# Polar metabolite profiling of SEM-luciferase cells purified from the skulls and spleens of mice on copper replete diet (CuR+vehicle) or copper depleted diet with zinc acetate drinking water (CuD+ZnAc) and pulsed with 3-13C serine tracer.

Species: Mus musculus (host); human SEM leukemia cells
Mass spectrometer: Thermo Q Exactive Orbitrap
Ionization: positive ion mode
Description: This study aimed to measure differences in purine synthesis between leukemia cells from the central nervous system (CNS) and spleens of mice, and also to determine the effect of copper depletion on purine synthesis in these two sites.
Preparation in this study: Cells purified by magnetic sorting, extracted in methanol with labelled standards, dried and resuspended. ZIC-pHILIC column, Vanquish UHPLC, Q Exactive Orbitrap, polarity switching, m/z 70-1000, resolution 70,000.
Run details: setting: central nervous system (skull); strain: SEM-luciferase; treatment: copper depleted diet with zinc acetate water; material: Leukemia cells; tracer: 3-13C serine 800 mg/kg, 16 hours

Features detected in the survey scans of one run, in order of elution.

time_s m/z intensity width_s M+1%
413 209.001 9.3e5 24 -
413 537.038 3.6e5 12 -
413 472.211 3.4e5 32 -
413 560.009 2.9e5 21 -
413 117.067 2.8e5 9 -
413 234.993 2.6e5 15 -
413 350.105 2.5e5 18 -
413 636.969 2.3e5 14 -
413 203.102 1.9e5 43 -
413 686.959 1.8e5 24 -
413 175.147 1.8e5 51 -
413 289.037 1.6e5 28 -
413 140.985 1.5e5 26 -
413 750.526 1.5e5 7 -
413 351.030 1.4e5 9 -
414 204.085 7.7e5 25 -
414 98.071 6.9e5 12 -
414 538.026 6.6e5 26 -
414 213.014 5.7e5 21 -
414 305.099 5.7e5 26 -
414 224.110 4.4e5 28 -
414 306.984 2.1e5 28 -
414 292.997 2.0e5 7 -
414 246.175 1.7e5 14 -
414 340.971 1.6e5 16 -
415 296.120 1.3e6 93 -
415 285.004 1.2e6 29 -
415 565.022 7.6e5 15 22
415 515.057 5.2e5 15 -
415 298.991 4.7e5 25 -
415 609.974 4.1e5 21 -
415 483.023 3.7e5 26 -
415 229.953 3.6e5 18 -
415 304.990 3.6e5 18 -
415 272.992 3.3e5 17 -
415 428.106 2.7e5 23 -
415 844.407 2.2e5 30 -
415 708.480 2.1e5 57 -
415 631.956 2.0e5 9 -
415 429.363 2.0e5 32 -
415 365.089 1.8e5 33 -
415 71.939 1.8e5 66 -
415 832.084 1.6e5 14 -
415 714.944 1.6e5 13 -
415 231.045 1.6e5 17 -
415 180.086 1.4e5 11 -
416 291.012 1.3e6 28 -
416 140.010 9.5e5 28 -
416 438.075 7.8e5 18 -
416 164.994 3.3e5 20 -
416 366.121 2.7e5 33 -
416 273.246 2.2e5 61 -
416 401.092 1.8e5 8 -
416 364.120 1.7e5 11 -
416 530.981 1.5e5 9 -
416 347.001 1.5e5 12 -
417 247.038 3.5e5 24 -
417 281.130 3.1e5 83 -
417 211.945 2.5e5 21 -
417 256.974 1.8e5 15 -
417 318.973 1.4e5 9 -
418 118.081 2.3e5 10 -
418 224.974 2.1e5 16 -
418 136.021 2.0e5 59 -
418 222.109 1.9e5 21 -
418 569.029 1.7e5 13 -
418 160.180 1.7e5 23 -
418 650.434 1.4e5 18 -
418 196.982 1.3e5 7 -
418 251.982 1.3e5 7 -
418 774.604 1.2e5 14 -
419 406.110 1.1e6 32 -
419 112.086 1.0e6 6 -
419 181.008 9.0e5 22 -
419 101.071 7.9e5 6 -
419 384.130 7.8e5 18 -
419 354.067 5.5e5 12 -
419 140.081 5.2e5 5 -
419 97.076 5.1e5 9 -
419 382.059 4.6e5 28 -
419 154.097 2.8e5 6 -
419 326.075 2.7e5 7 -
419 366.097 2.4e5 28 -
419 241.026 2.3e5 17 -
419 151.096 2.2e5 16 -
419 166.097 2.2e5 28 -
419 442.177 2.0e5 14 -
419 115.086 1.6e5 6 -
419 207.122 1.5e5 15 -
419 144.138 1.5e5 24 -
419 192.040 1.4e5 5 -
421 116.066 5.2e5 20 -
421 363.108 3.2e5 18 -
421 301.986 2.3e5 16 -
421 321.990 2.2e5 17 -
421 278.077 1.6e5 9 -
422 117.067 2.7e5 25 -
422 361.191 2.1e5 23 -
422 145.099 1.7e5 13 -
423 247.073 2.1e5 18 -
